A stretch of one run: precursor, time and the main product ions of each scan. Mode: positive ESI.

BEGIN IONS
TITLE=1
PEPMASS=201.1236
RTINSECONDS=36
201.1239 999
173.1284 535
86.0956 446
183.1107 78
153.1012 75
114.0904 59
128.1057 58
156.1021 35
174.1308 34
155.1162 29
84.0784 26
87.0544 25
126.0906 23
154.1074 16
END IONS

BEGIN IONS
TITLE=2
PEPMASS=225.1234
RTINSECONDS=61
197.1280 999
225.1246 869
134.0956 737
86.0956 690
161.1062 681
84.0429 375
144.0792 248
135.0972 207
179.1162 184
84.0806 133
129.0662 126
162.1106 110
198.1297 100
120.0759 93
136.0735 76
206.0852 71
119.0695 60
181.1305 58
END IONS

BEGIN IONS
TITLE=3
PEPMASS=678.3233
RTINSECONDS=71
678.3234 999
235.0837 540
304.1051 331
322.1157 245
244.1300 240
435.1997 214
190.0614 200
294.1206 89
217.0732 87
147.0760 75
236.0860 66
417.1915 65
407.2063 64
189.0763 64
193.0720 64
165.0766 63
305.1069 53
436.2026 44
END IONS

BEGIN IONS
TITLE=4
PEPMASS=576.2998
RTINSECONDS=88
314.1703 999
576.2979 624
419.7183 248
266.1244 242
217.1194 234
110.0701 193
315.1724 165
155.0917 125
468.2455 123
235.1186 120
331.1613 120
420.2198 111
245.1284 107
428.2126 104
363.1773 95
468.7475 84
573.3134 73
405.7207 71
END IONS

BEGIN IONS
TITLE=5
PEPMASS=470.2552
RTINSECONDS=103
244.1295 999
181.1330 289
227.0853 198
199.0898 134
209.1289 120
245.1315 114
147.0760 95
86.0946 69
452.2544 69
182.1366 64
151.0872 64
110.0695 57
153.1365 53
130.0496 51
129.1024 37
123.0917 36
171.0931 35
128.0719 33
END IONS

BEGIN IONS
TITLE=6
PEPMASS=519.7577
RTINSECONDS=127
405.7107 999
406.2124 513
136.0749 490
244.1290 167
406.7141 120
397.1974 101
129.1015 86
181.0968 81
147.0754 69
292.1285 65
119.0482 50
388.6857 44
397.6991 43
91.0534 42
147.0432 42
137.0780 41
130.0494 35
120.0804 35
END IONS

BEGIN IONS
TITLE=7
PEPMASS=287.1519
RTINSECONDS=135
116.0661 999
214.1228 697
142.0927 373
186.1288 235
112.0825 167
169.1025 142
127.0818 141
120.0764 133
155.0762 76
197.0966 71
215.1266 66
117.0692 63
156.0895 54
157.1022 46
113.0661 45
217.1264 36
END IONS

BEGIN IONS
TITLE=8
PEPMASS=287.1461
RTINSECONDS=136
116.0638 999
214.1186 573
142.0892 322
186.1252 209
169.0990 156
112.0801 156
120.0743 154
127.0783 142
155.0742 84
117.0687 72
215.1217 65
113.0647 61
197.0928 60
156.0864 49
157.0985 49
110.0652 32
END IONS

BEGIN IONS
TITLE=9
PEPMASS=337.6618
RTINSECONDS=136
244.1164 999
143.1099 780
147.0685 220
171.1037 190
233.1159 189
130.0428 188
261.1096 146
136.0681 124
227.0910 120
245.1193 113
84.0390 77
144.1120 53
268.1518 46
234.1199 31
END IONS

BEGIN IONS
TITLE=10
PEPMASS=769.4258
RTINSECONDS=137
385.2170 999
215.1233 606
386.2199 207
272.1407 177
155.0699 111
127.0766 60
216.1260 58
END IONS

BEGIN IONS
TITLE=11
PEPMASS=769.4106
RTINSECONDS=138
385.2090 999
215.1185 580
766.2787 193
272.1342 187
386.2108 185
280.0921 107
730.2578 100
767.2846 99
359.1282 90
155.0678 89
216.1217 69
748.2701 66
127.0741 57
731.2701 56
169.1170 55
227.0809 52
712.2479 44
304.1210 41
END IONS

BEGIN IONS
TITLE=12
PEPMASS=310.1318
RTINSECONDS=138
244.1378 999
104.0401 767
120.0659 234
147.0956 212
84.0701 207
217.1081 168
130.0705 155
245.1194 147
129.0866 117
226.1293 90
286.1327 80
106.0355 44
105.0429 40
310.1333 35
199.0925 31
END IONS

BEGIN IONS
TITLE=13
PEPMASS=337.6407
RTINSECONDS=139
244.1011 999
143.1011 799
147.0591 234
171.0934 197
130.0337 183
261.0931 182
233.1007 164
227.0774 149
136.0594 122
245.1047 108
86.0850 95
229.1269 80
84.0332 73
144.1032 64
120.0666 59
268.1335 48
110.0574 43
272.1046 43
END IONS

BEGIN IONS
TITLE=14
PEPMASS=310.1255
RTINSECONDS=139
244.1327 999
104.0379 768
120.0637 177
217.1041 157
147.0920 155
84.0684 151
245.1322 139
245.0998 120
245.1164 119
130.0676 105
226.1245 101
129.0841 94
286.1264 76
106.0338 59
116.0533 54
105.0407 50
199.0892 40
310.1266 35
END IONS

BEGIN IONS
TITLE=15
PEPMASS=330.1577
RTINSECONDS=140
128.0889 999
86.0837 403
213.0945 352
217.0883 302
185.1402 245
195.0858 226
330.1574 194
104.0375 186
185.1030 161
244.1331 137
175.0667 133
213.1317 121
129.0871 110
118.0687 94
167.0947 73
157.1132 70
100.0975 65
203.0555 64
END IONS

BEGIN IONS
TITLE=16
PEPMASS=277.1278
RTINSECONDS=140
211.1115 999
86.0823 931
244.0910 728
84.0300 711
130.0290 702
183.1200 391
227.0666 339
169.1073 265
147.0530 236
197.0961 169
84.0668 155
212.1143 145
115.0685 130
245.0924 130
98.0446 123
190.1101 115
136.0550 98
101.0543 96
END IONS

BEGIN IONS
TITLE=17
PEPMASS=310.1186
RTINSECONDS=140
244.1276 999
104.0356 749
84.0660 183
120.0614 179
116.0520 154
279.0724 143
245.0918 140
217.0996 134
245.1134 134
226.1199 122
147.0890 104
286.1223 97
129.0802 96
130.0656 86
201.0919 83
86.0816 79
251.0803 74
84.0291 60
END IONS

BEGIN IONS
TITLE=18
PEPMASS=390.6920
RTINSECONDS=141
244.0912 999
84.0667 423
147.0529 277
129.0812 182
341.2005 139
183.1204 138
130.0289 112
227.0675 111
86.0818 109
245.0930 106
181.1056 68
211.1102 67
197.1339 65
120.0620 58
341.1703 55
84.0303 54
197.0984 52
219.1230 52
END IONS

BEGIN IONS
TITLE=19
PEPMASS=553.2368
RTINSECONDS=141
244.0862 999
553.2372 767
245.0709 359
147.0497 172
211.1070 108
183.1165 104
136.0510 78
120.0591 73
310.1577 71
130.0263 69
343.1344 61
86.0802 55
169.1031 49
227.0642 37
440.1743 34
246.0733 30
END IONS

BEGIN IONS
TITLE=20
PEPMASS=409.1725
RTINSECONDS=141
195.0781 999
139.0979 655
167.0882 429
215.1007 227
83.0444 161
196.0809 88
86.0804 72
140.1013 49
298.1226 42
168.0913 36
197.0931 35
END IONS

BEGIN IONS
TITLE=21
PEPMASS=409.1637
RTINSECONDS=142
215.0962 999
195.0741 609
298.1169 489
139.0943 441
153.0718 382
197.0895 313
167.0847 296
169.0997 215
83.0427 119
86.0786 109
216.0996 81
112.0887 73
141.1101 64
299.1197 63
98.0764 61
181.0614 61
294.1247 57
116.0467 51
END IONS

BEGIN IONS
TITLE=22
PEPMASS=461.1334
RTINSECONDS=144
229.1001 999
205.0513 135
157.0595 102
230.1030 94
251.0904 73
110.0443 63
233.0394 55
223.1025 37
END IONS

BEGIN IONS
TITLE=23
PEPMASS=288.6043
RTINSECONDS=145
110.0418 999
116.0397 806
251.0851 502
223.0973 400
86.0733 264
178.0874 231
252.0883 82
117.0428 61
224.0997 58
111.0434 57
161.0673 51
138.0299 39
95.0343 34
83.0378 31
END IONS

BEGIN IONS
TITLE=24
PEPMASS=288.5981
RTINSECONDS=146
110.0396 999
116.0373 785
251.0797 435
223.0928 407
86.0711 235
178.0841 228
252.0815 79
138.0274 56
111.0428 54
117.0402 51
161.0636 47
224.0948 47
206.0705 30
END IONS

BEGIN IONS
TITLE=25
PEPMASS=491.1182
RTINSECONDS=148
229.0762 999
136.0285 185
230.0789 111
235.0635 108
263.0499 51
344.0639 49
END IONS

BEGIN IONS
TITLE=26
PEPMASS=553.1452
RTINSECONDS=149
553.1450 999
230.0351 347
229.0763 299
325.0757 180
440.1006 169
212.0300 132
309.0389 128
244.0464 108
211.0722 100
343.0795 96
183.0871 72
245.0296 68
167.0237 66
86.0658 63
184.0445 60
239.0585 59
195.0089 58
326.0644 50
END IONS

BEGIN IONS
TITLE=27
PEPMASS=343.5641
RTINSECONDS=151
229.0614 999
214.0436 481
169.0381 323
112.0415 291
142.0401 270
186.0610 239
116.0236 171
157.0434 169
86.0609 163
156.0297 163
120.0304 125
155.0184 125
197.0231 121
311.0528 116
230.0648 115
110.0275 107
127.0356 107
217.0479 100
END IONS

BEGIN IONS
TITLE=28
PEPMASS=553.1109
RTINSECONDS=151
326.0761 999
229.0620 270
327.0785 172
200.0586 118
228.0422 65
86.0607 54
325.0564 53
155.0548 40
230.0638 35
141.0447 30
END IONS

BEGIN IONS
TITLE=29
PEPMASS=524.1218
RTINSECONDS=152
312.0594 999
197.0447 941
169.0616 681
310.0808 362
409.1066 293
116.0207 237
213.0692 211
185.0861 193
313.0619 151
86.0589 130
381.1251 117
198.0471 94
524.1185 84
215.0486 81
410.1089 67
170.0638 65
425.0968 62
311.0837 61
END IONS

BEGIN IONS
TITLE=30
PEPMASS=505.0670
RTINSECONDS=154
229.0477 999
136.0116 179
230.0502 117
249.0437 110
86.0558 67
277.0262 45
END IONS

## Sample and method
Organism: Escherichia coli
MS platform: maXis 4G
Preparation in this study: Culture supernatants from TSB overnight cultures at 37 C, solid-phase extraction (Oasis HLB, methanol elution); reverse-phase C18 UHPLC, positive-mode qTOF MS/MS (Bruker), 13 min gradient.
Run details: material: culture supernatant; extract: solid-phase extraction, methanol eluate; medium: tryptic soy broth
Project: AMG Bloom Attack
Repository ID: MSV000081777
